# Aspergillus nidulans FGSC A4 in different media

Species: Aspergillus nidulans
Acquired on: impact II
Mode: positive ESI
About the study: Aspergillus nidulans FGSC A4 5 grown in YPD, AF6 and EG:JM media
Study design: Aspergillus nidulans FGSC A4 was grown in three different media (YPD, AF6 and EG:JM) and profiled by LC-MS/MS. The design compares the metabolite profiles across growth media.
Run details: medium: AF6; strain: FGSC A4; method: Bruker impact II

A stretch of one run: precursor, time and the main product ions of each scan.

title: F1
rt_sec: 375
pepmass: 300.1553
mz_array: [184.070, 204.931, 117.064, 161.053, 131.079, 202.869, 194.935, 118.068, 176.926, 132.932, 254.147, 195.938, 225.801, 158.927, 163.141, 185.009, 238.188, 228.028, 145.058, 212.135, 147.090, 157.931]
intensity_array: [100, 79, 61, 53, 46, 43, 40, 36, 30, 29, 27, 25, 24, 22, 22, 22, 22, 20, 20, 20, 19, 19]

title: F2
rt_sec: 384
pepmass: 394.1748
mz_array: [149.018, 295.273, 215.075, 340.129, 156.974, 349.244, 235.167, 311.036, 269.121, 140.101, 278.243, 352.120, 181.081, 258.854, 303.946, 359.111, 248.049, 363.196, 239.144, 394.173, 225.061, 347.245]
intensity_array: [100, 99, 84, 47, 44, 40, 39, 39, 38, 37, 37, 37, 36, 36, 36, 33, 32, 32, 32, 32, 31, 31]

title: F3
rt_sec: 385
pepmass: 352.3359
mz_array: [215.076, 208.896, 187.079, 280.129, 218.035, 155.027, 236.055, 159.110, 188.840, 189.953, 149.935, 155.953, 181.082, 254.233, 154.122, 175.990, 233.221, 251.211, 275.162, 165.084, 242.956, 231.911]
intensity_array: [100, 90, 86, 64, 61, 56, 53, 51, 48, 48, 46, 43, 42, 42, 42, 42, 42, 42, 42, 41, 41, 40]

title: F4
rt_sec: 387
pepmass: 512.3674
mz_array: [171.143, 154.117, 323.229, 325.246, 341.241, 202.951, 305.217, 155.120, 215.971, 170.110, 174.945, 387.160, 324.212, 324.233, 253.014, 169.127, 171.097, 308.221, 203.952]
intensity_array: [100, 39, 36, 21, 13, 13, 11, 8, 7, 7, 6, 5, 5, 5, 5, 5, 5, 4, 4]

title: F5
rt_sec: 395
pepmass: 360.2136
mz_array: [232.129, 202.081, 184.069, 189.122, 233.131, 254.151, 280.260, 214.115, 149.088, 165.941, 130.060, 236.947, 218.953, 229.056, 117.070, 190.118, 196.914, 189.957, 298.147, 169.095, 297.072, 145.099]
intensity_array: [100, 55, 40, 38, 37, 32, 23, 22, 20, 20, 20, 19, 18, 17, 17, 16, 16, 16, 16, 16, 16, 15]

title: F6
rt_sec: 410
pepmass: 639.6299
mz_array: [311.309, 329.318, 309.297, 605.427, 133.043, 639.630, 155.118, 508.318, 312.317, 476.939, 291.124, 119.031, 149.040, 313.272, 199.183, 369.161, 209.027, 262.012, 210.986, 227.230, 399.139, 242.211]
intensity_array: [100, 56, 52, 44, 43, 35, 33, 31, 31, 30, 30, 29, 29, 28, 26, 26, 25, 25, 25, 25, 25, 24]

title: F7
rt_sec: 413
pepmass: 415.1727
mz_array: [354.132, 382.126, 355.135, 177.050, 271.150, 230.076, 336.119, 221.077, 189.084, 384.136, 412.359, 341.245, 396.229, 181.044, 239.058, 374.115, 397.292, 412.306, 306.252, 383.134, 412.219, 206.129]
intensity_array: [100, 60, 38, 36, 19, 14, 11, 10, 10, 9, 8, 8, 8, 7, 7, 7, 7, 7, 7, 7, 7, 7]

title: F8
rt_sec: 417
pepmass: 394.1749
mz_array: [241.055, 149.018, 214.117, 212.102, 310.117, 305.160, 269.126, 242.059, 240.097, 213.059, 258.857, 312.131, 282.121, 281.152, 340.128, 297.123, 337.218, 198.085, 263.099, 193.129, 259.892, 215.068]
intensity_array: [100, 54, 34, 31, 29, 28, 24, 23, 22, 19, 17, 15, 14, 14, 14, 13, 13, 12, 12, 12, 12, 12]

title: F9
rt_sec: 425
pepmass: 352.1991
mz_array: [198.123, 130.059, 199.126, 196.106, 296.135, 156.074, 183.098, 169.083, 268.141, 199.082, 170.053, 171.087, 284.136]
intensity_array: [100, 26, 21, 14, 13, 10, 8, 7, 6, 5, 5, 5, 5]

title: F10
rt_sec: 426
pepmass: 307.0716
mz_array: [230.064, 243.071, 160.034, 185.065, 231.071, 216.048, 262.038, 260.076, 259.065, 229.054, 147.111, 165.120, 186.240, 172.033, 203.072, 133.045, 202.072, 190.045, 200.027, 213.062, 245.053, 131.043]
intensity_array: [100, 51, 46, 37, 19, 19, 14, 13, 12, 11, 10, 10, 9, 9, 9, 8, 8, 8, 8, 7, 7, 7]

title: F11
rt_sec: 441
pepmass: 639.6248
mz_array: [639.629, 507.314, 311.309, 605.426, 329.319, 606.432, 313.285, 371.315, 478.977, 549.062, 508.316, 565.090, 608.426, 557.958, 312.314, 535.957, 480.342, 603.269, 147.092, 538.953, 383.125, 547.073]
intensity_array: [100, 15, 12, 11, 9, 9, 7, 6, 6, 5, 5, 4, 4, 3, 3, 3, 3, 3, 3, 3, 3, 3]

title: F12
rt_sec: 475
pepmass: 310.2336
mz_array: [209.112, 237.875, 275.197, 146.099, 277.212, 164.867, 121.059, 210.116, 151.070, 173.127, 183.167, 167.098, 200.861, 211.886, 165.122, 184.859, 155.101, 131.079, 149.089, 209.148, 133.095, 135.110]
intensity_array: [100, 64, 58, 53, 51, 45, 45, 40, 39, 39, 38, 37, 37, 37, 36, 35, 34, 31, 31, 30, 30, 29]

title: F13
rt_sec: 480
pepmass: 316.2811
mz_array: [255.228, 298.307, 203.137, 123.112, 256.259, 165.120, 256.235, 149.127, 148.116, 187.911, 121.094, 119.079, 197.229, 220.173, 170.148, 174.899, 147.111, 261.216, 211.036, 307.128, 184.124, 217.887]
intensity_array: [100, 39, 34, 32, 31, 30, 28, 26, 22, 20, 17, 17, 16, 16, 16, 15, 15, 15, 14, 14, 14, 14]

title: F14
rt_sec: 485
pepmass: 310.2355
mz_array: [151.106, 164.866, 137.128, 275.198, 165.120, 137.089, 251.195, 147.074, 149.126, 157.097, 185.886, 175.144, 180.140, 117.064, 139.108, 169.115, 125.090, 201.083, 211.081, 245.051, 159.015, 168.135]
intensity_array: [100, 79, 67, 61, 53, 52, 48, 48, 47, 47, 47, 44, 42, 40, 39, 39, 38, 38, 37, 36, 36, 35]

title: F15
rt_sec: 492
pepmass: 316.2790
mz_array: [296.291, 297.293, 219.169, 147.111, 268.260, 161.126, 216.859, 163.142, 256.261, 175.143, 314.301, 181.155, 189.870, 191.833, 279.226, 156.883, 212.876, 117.065, 155.133, 257.806, 124.115, 225.130]
intensity_array: [100, 62, 49, 34, 33, 33, 33, 30, 30, 30, 29, 26, 26, 25, 25, 24, 23, 23, 23, 23, 22, 22]

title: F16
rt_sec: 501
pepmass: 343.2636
mz_array: [240.227, 232.127, 123.110, 241.157, 296.290, 147.111, 117.064, 135.074, 141.067, 161.127, 187.143, 135.111, 340.353, 307.241, 133.097, 198.124, 176.101, 241.233, 282.274, 164.145, 235.201, 261.092]
intensity_array: [100, 97, 82, 63, 59, 54, 53, 49, 45, 44, 43, 42, 41, 41, 40, 39, 36, 36, 36, 34, 31, 31]

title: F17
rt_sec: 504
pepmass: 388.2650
mz_array: [261.217, 278.244, 279.228, 243.206, 296.256, 262.221, 233.222, 232.128, 294.239, 326.209, 297.256, 280.230, 149.017, 167.029, 177.159, 155.137, 386.306, 244.210, 251.232, 202.080, 344.218, 173.127]
intensity_array: [100, 57, 45, 41, 37, 25, 22, 19, 19, 19, 11, 9, 8, 8, 8, 7, 7, 7, 6, 5, 5, 5]

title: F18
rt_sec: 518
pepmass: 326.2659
mz_array: [147.111, 179.138, 135.075, 245.220, 202.851, 133.093, 153.103, 230.857, 191.068, 149.089, 119.082, 121.008, 163.142, 211.020, 198.182, 199.854, 137.054, 201.855, 189.859, 200.876, 145.093, 175.142]
intensity_array: [100, 96, 68, 67, 67, 65, 65, 62, 60, 59, 58, 58, 56, 52, 51, 50, 49, 49, 48, 48, 46, 44]

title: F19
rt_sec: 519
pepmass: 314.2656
mz_array: [159.014, 248.204, 247.201, 165.122, 195.134, 312.323, 159.110, 219.171, 175.142, 261.216, 149.090, 172.128, 161.126, 251.232, 135.920, 141.119, 108.078, 147.073, 123.110, 263.148, 185.093, 204.990]
intensity_array: [100, 66, 52, 49, 43, 39, 30, 28, 27, 26, 25, 25, 22, 21, 20, 19, 19, 19, 18, 18, 17, 17]

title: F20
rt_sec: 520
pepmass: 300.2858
mz_array: [283.260, 200.863, 189.860, 172.856, 256.259, 298.343, 212.231, 284.265, 298.308, 123.112, 199.106, 171.849, 248.982, 121.111, 199.858, 204.937, 171.967, 201.888, 156.883, 135.112, 277.072, 169.853]
intensity_array: [100, 90, 89, 88, 73, 71, 70, 67, 60, 51, 47, 45, 44, 43, 42, 38, 35, 35, 33, 32, 30, 29]

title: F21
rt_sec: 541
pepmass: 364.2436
mz_array: [364.244, 318.237, 196.970, 324.321, 320.254, 178.959, 244.153, 180.974, 212.963, 155.101, 200.962, 182.954, 198.983, 194.110, 174.142, 194.959, 180.939, 165.158, 321.259, 121.093, 173.998, 146.062]
intensity_array: [100, 54, 54, 49, 30, 28, 27, 27, 23, 21, 21, 20, 18, 18, 13, 13, 12, 12, 12, 11, 11, 11]

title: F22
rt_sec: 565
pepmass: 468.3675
mz_array: [245.222, 270.237, 263.233, 227.197, 149.127, 170.112, 163.142, 415.320, 135.112, 277.213, 280.260, 264.236, 285.091, 154.117, 175.144, 226.100, 422.371, 301.197, 217.951, 254.046, 309.251, 239.143]
intensity_array: [100, 98, 95, 88, 58, 57, 52, 47, 43, 43, 41, 39, 37, 36, 35, 35, 33, 33, 33, 33, 33, 32]

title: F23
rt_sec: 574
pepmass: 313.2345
mz_array: [255.227, 247.201, 147.109, 149.089, 195.132, 293.208, 181.116, 135.111, 251.234, 165.122, 167.138, 218.865, 298.273, 142.117, 121.094, 261.217, 183.131, 159.015, 179.140, 229.190, 256.260, 212.161]
intensity_array: [100, 91, 67, 57, 56, 47, 45, 43, 43, 42, 40, 40, 40, 39, 38, 37, 36, 34, 33, 32, 32, 31]

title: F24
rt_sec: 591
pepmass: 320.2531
mz_array: [219.170, 235.849, 147.111, 318.307, 145.095, 189.858, 172.856, 187.143, 318.239, 212.877, 141.120, 178.967, 117.089, 161.127, 297.179, 179.098, 205.116, 216.905, 172.129, 232.109, 175.142, 201.025]
intensity_array: [100, 78, 59, 44, 42, 42, 37, 36, 33, 32, 31, 31, 30, 30, 29, 29, 29, 29, 28, 28, 27, 27]

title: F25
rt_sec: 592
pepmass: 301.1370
mz_array: [245.223, 263.233, 301.137, 281.243, 280.260, 282.275, 280.232, 264.237, 246.225, 147.111, 155.101, 156.132, 253.248, 163.143, 179.174, 262.222, 133.094, 175.142, 155.137, 161.126, 189.158, 137.126]
intensity_array: [100, 89, 37, 35, 33, 30, 29, 28, 28, 23, 18, 17, 16, 15, 15, 14, 13, 13, 13, 13, 12, 12]

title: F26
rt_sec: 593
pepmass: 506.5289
mz_array: [506.529, 268.296, 266.280, 269.300, 256.260, 504.511, 318.238, 239.231, 267.283, 215.972, 202.951, 220.127]
intensity_array: [100, 99, 24, 22, 14, 11, 10, 10, 7, 5, 5, 5]

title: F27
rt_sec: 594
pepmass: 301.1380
mz_array: [229.026, 189.860, 172.857, 247.072, 199.857, 212.230, 147.109, 196.933, 171.849, 256.259, 188.993, 207.872, 169.852, 227.862, 197.127, 200.866, 175.142, 192.864, 169.117, 183.862, 245.078, 149.127]
intensity_array: [100, 99, 86, 86, 83, 73, 70, 69, 62, 57, 52, 51, 50, 47, 45, 44, 43, 43, 40, 40, 40, 39]

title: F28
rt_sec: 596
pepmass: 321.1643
mz_array: [215.884, 137.101, 117.084, 165.121, 245.222, 243.883, 189.160, 284.293, 257.899, 133.096, 190.870, 178.028, 279.155, 318.236, 129.049, 241.214, 166.938, 217.892, 125.089, 181.116, 227.179, 149.016]
intensity_array: [100, 95, 80, 78, 69, 65, 63, 63, 63, 58, 57, 57, 55, 54, 53, 52, 51, 51, 50, 50, 50, 49]

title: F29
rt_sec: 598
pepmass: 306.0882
mz_array: [247.074, 245.056, 188.995, 247.201, 229.028, 179.101, 165.120, 172.856, 293.208, 232.033, 149.017, 248.205, 203.063, 230.035, 263.077, 200.864, 171.074, 206.097, 237.875, 161.126, 188.033, 197.024]
intensity_array: [100, 84, 70, 70, 51, 41, 37, 36, 34, 33, 33, 32, 30, 29, 27, 26, 26, 26, 25, 24, 23, 23]

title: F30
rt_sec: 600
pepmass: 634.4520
mz_array: [318.237, 291.229, 247.201, 319.240, 177.106, 165.085, 220.125, 248.205, 335.255, 336.247, 279.229, 311.306, 268.286, 320.254, 133.080, 245.224, 292.232, 523.470, 292.294, 175.105, 273.219, 209.112]
intensity_array: [100, 72, 37, 27, 19, 15, 15, 15, 15, 15, 14, 14, 14, 14, 13, 13, 13, 12, 12, 11, 11, 11]

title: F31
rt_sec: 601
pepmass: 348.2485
mz_array: [247.074, 291.064, 248.078, 292.069, 309.076, 229.026, 245.060, 302.241, 265.084, 283.257, 228.882, 240.227, 263.070, 208.092, 154.995, 236.123, 273.064, 227.210, 284.267, 255.226, 181.080, 247.045]
intensity_array: [100, 71, 24, 18, 17, 17, 14, 11, 9, 8, 8, 8, 8, 7, 6, 6, 6, 6, 6, 5, 5, 5]

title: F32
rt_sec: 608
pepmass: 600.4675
mz_array: [133.079, 177.107, 311.291, 221.134, 415.252, 371.227, 327.199, 318.237, 175.091, 265.159, 290.206, 416.254, 222.137, 280.258, 320.253, 312.295, 131.062, 134.084, 292.221, 417.256, 279.091, 563.395]
intensity_array: [100, 73, 47, 42, 37, 18, 17, 13, 13, 12, 12, 9, 8, 8, 8, 8, 7, 6, 6, 6, 6, 6]

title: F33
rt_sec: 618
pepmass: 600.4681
mz_array: [133.080, 177.106, 311.292, 257.243, 318.238, 169.190, 207.096, 178.111, 213.217, 221.135, 172.127, 263.161, 301.138, 312.293, 326.301, 175.089, 264.166, 583.437, 371.227, 415.253, 327.198, 179.108]
intensity_array: [100, 93, 78, 39, 35, 26, 24, 22, 20, 18, 16, 16, 16, 16, 16, 15, 14, 13, 12, 12, 11, 11]

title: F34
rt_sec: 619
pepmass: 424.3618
mz_array: [133.080, 324.323, 195.117, 256.260, 239.145, 177.107, 325.325, 142.115, 186.217, 318.240, 154.118, 228.155, 270.240, 134.084, 143.063, 351.092, 248.028, 257.264, 421.301, 239.102, 172.126, 203.101]
intensity_array: [100, 66, 57, 57, 54, 40, 39, 34, 20, 20, 20, 20, 18, 17, 17, 17, 16, 16, 16, 15, 15, 15]

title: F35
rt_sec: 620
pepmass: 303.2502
mz_array: [172.857, 189.859, 199.855, 199.880, 121.006, 284.294, 149.039, 161.125, 209.895, 213.872, 219.801, 133.094, 138.009, 230.080, 120.075, 192.177, 218.868, 185.864, 128.050, 143.952, 215.947, 141.021]
intensity_array: [100, 54, 45, 45, 42, 37, 32, 31, 31, 30, 29, 29, 28, 28, 27, 27, 27, 27, 26, 26, 26, 25]

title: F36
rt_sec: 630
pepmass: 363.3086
mz_array: [255.228, 320.252, 318.237, 129.010, 178.995, 180.975, 165.085, 141.085, 194.112, 146.950, 147.108, 335.125, 171.145, 173.077, 244.150, 172.983, 192.094, 155.990, 177.156, 239.091, 176.134, 157.857]
intensity_array: [100, 88, 86, 80, 76, 71, 68, 67, 56, 49, 48, 48, 47, 47, 46, 44, 44, 43, 43, 43, 42, 42]

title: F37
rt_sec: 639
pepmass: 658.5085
mz_array: [177.106, 133.080, 318.237, 459.278, 291.229, 495.266, 551.326, 302.242, 165.085, 263.234, 280.259, 220.125, 350.226, 247.202, 366.258, 277.213, 332.216, 221.135, 364.243, 334.234, 209.112, 248.123]
intensity_array: [100, 97, 65, 48, 43, 42, 31, 30, 29, 26, 23, 20, 19, 19, 19, 18, 18, 17, 17, 15, 14, 14]

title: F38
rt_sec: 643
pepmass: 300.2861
mz_array: [256.260, 215.884, 175.142, 298.307, 282.275, 212.232, 217.881, 189.860, 242.244, 171.121, 199.857, 164.110, 233.895, 207.869, 167.102, 202.155, 200.866, 133.083, 169.119, 298.269, 149.128, 121.108]
intensity_array: [100, 75, 68, 61, 59, 56, 56, 52, 49, 46, 43, 42, 40, 39, 36, 36, 34, 34, 32, 31, 30, 29]

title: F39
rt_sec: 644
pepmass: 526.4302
mz_array: [133.080, 177.106, 327.198, 247.201, 291.229, 283.172, 221.134, 239.144, 328.202, 165.085, 359.202, 274.913, 134.083, 209.112, 292.231, 178.110, 195.117, 270.239, 121.059, 139.015, 248.205, 506.533]
intensity_array: [100, 89, 79, 34, 33, 30, 16, 16, 15, 14, 13, 10, 10, 9, 9, 7, 6, 6, 5, 5, 5, 5]

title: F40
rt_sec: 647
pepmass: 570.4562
mz_array: [133.079, 177.107, 284.291, 371.225, 504.513, 247.201, 291.229, 274.912, 283.172, 266.280, 165.086, 505.517, 522.524, 239.146, 313.271, 147.074, 403.231, 221.132, 195.119, 315.173, 256.259, 352.176]
intensity_array: [100, 99, 79, 70, 63, 57, 55, 43, 31, 31, 29, 26, 26, 25, 25, 23, 18, 18, 17, 16, 16, 16]

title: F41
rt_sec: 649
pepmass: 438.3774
mz_array: [239.145, 133.080, 177.106, 195.117, 240.148, 242.172, 151.091, 352.674, 121.058, 134.084, 247.201, 270.240, 352.172, 154.119, 351.182, 291.227, 397.114, 335.256, 170.114, 155.991, 141.954]
intensity_array: [100, 96, 35, 21, 16, 11, 11, 7, 7, 7, 6, 6, 6, 5, 5, 5, 5, 5, 5, 4, 4]

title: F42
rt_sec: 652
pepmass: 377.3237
mz_array: [137.102, 190.081, 195.117, 308.195, 190.153, 251.041, 162.984, 374.374, 177.105, 151.088, 135.109, 124.079, 138.104, 151.104, 208.125, 196.120, 170.005, 227.196, 133.080, 333.178, 294.107, 137.128]
intensity_array: [100, 80, 49, 29, 26, 25, 24, 22, 21, 20, 18, 16, 15, 15, 15, 14, 13, 13, 12, 12, 12, 11]

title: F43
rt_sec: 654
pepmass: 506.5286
mz_array: [506.528, 268.296, 266.281, 269.300, 256.259, 239.232, 504.513, 267.285]
intensity_array: [100, 100, 18, 16, 9, 8, 8, 4]

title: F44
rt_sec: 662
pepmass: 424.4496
mz_array: [424.449, 256.259, 257.262, 186.179, 133.080, 215.885, 255.226, 170.110, 154.118, 177.109]
intensity_array: [100, 10, 2, 1, 1, 1, 1, 1, 1, 1]

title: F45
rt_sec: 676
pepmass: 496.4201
mz_array: [283.171, 133.079, 177.107, 298.271, 494.528, 270.240, 239.145, 195.118, 284.175, 299.274, 263.232, 494.473, 245.222, 255.228, 313.271, 277.212, 220.126, 213.960, 282.276, 285.176, 227.195, 271.242]
intensity_array: [100, 83, 69, 37, 30, 28, 24, 21, 16, 16, 12, 11, 10, 10, 9, 9, 8, 8, 7, 6, 6, 6]

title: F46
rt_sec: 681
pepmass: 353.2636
mz_array: [137.100, 248.121, 339.205, 236.120, 204.083, 234.104, 187.022, 142.116, 198.995, 305.291, 194.110, 156.997, 158.991, 169.116, 121.094, 185.029, 247.240, 310.169, 170.005, 277.157, 147.110, 142.022]
intensity_array: [100, 83, 68, 62, 54, 49, 44, 40, 40, 40, 35, 32, 32, 32, 31, 31, 30, 30, 30, 30, 30, 28]

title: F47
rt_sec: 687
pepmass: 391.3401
mz_array: [149.017, 114.085, 158.148, 251.041, 195.117, 156.131, 159.982, 155.988, 170.005, 133.081, 388.392, 121.096, 149.090, 224.057, 283.258, 177.106, 261.218, 388.316, 142.117, 285.160, 282.277, 295.268]
intensity_array: [100, 89, 74, 64, 62, 60, 53, 53, 49, 47, 47, 46, 46, 43, 41, 41, 40, 37, 36, 34, 32, 32]

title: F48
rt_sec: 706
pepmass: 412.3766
mz_array: [156.132, 270.239, 214.175, 157.136, 174.143, 271.242]
intensity_array: [100, 30, 19, 8, 7, 5]

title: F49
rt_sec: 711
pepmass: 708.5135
mz_array: [607.391, 551.328, 565.519, 663.453, 608.394, 566.522, 552.332, 495.265, 664.456, 496.268, 609.398, 567.525, 553.335, 665.461, 327.287, 318.239]
intensity_array: [100, 96, 84, 46, 45, 38, 36, 35, 23, 14, 12, 7, 6, 6, 6, 4]

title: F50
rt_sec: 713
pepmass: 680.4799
mz_array: [551.328, 607.391, 495.265, 552.331, 608.394, 663.453, 496.268, 664.458, 553.335, 609.398]
intensity_array: [100, 87, 49, 38, 34, 25, 15, 11, 8, 8]

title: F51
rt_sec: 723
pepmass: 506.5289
mz_array: [268.296, 506.529, 269.300, 266.281, 256.260, 239.233, 504.513]
intensity_array: [100, 97, 19, 17, 8, 7, 6]

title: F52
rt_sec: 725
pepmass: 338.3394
mz_array: [220.125, 297.286, 206.109, 133.094, 280.260, 295.271, 261.217, 336.247, 278.244, 121.096, 135.110, 256.262, 154.116, 173.126, 296.328, 147.110, 137.091, 193.151, 131.079, 161.127, 182.148, 338.337]
intensity_array: [100, 45, 44, 43, 42, 38, 36, 29, 28, 28, 28, 25, 23, 23, 22, 20, 19, 18, 18, 18, 17, 16]

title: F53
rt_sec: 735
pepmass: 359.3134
mz_array: [174.143, 116.047, 142.116, 318.238, 161.090, 293.209, 219.169, 357.262, 246.181, 261.217, 315.181, 173.127, 161.127, 151.108, 255.226, 169.117, 150.021, 135.110, 243.205, 163.106, 229.191, 355.372]
intensity_array: [100, 78, 69, 65, 63, 58, 58, 57, 46, 45, 45, 44, 43, 41, 40, 38, 36, 35, 35, 31, 31, 30]

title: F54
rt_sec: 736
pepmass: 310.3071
mz_array: [270.276, 135.111, 268.297, 121.095, 247.201, 275.196, 149.126, 163.106, 269.301, 256.259, 123.111, 310.306, 125.089, 147.111, 139.106, 226.247, 149.090, 193.117, 128.102, 163.144, 292.296, 266.280]
intensity_array: [100, 82, 80, 72, 52, 40, 31, 30, 28, 27, 26, 24, 24, 22, 22, 21, 21, 21, 19, 19, 19, 18]

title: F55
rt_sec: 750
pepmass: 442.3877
mz_array: [242.207, 270.239, 298.271, 243.210, 271.243, 214.175, 299.275, 227.196, 199.165, 396.382, 288.249, 158.148, 184.165, 244.259, 255.228]
intensity_array: [100, 93, 75, 19, 18, 14, 11, 11, 10, 8, 5, 4, 4, 4, 4]

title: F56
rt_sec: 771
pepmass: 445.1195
mz_array: [443.333, 270.240, 242.207, 443.297]
intensity_array: [100, 7, 6, 5]

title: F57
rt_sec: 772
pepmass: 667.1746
mz_array: [663.465, 551.327, 495.265, 664.466, 311.291, 283.260, 496.269, 607.391, 133.080, 552.332, 663.647, 341.014, 280.259, 664.640, 177.107, 608.399, 171.144, 664.681, 665.429, 665.476, 664.942, 439.203]
intensity_array: [100, 77, 76, 58, 58, 46, 39, 38, 33, 26, 24, 23, 22, 18, 17, 17, 16, 16, 15, 15, 14, 14]

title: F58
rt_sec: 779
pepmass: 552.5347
mz_array: [506.529, 507.533, 268.297, 550.628, 298.271, 508.536, 354.334, 270.238, 269.301, 326.303, 133.080]
intensity_array: [100, 45, 35, 13, 9, 8, 7, 7, 5, 5, 5]

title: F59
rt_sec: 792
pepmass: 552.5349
mz_array: [506.528, 507.532, 268.296, 269.300, 508.534]
intensity_array: [100, 37, 36, 8, 6]

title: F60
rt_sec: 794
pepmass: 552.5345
mz_array: [506.529, 507.532, 268.296, 269.300, 508.536]
intensity_array: [100, 37, 35, 7, 7]
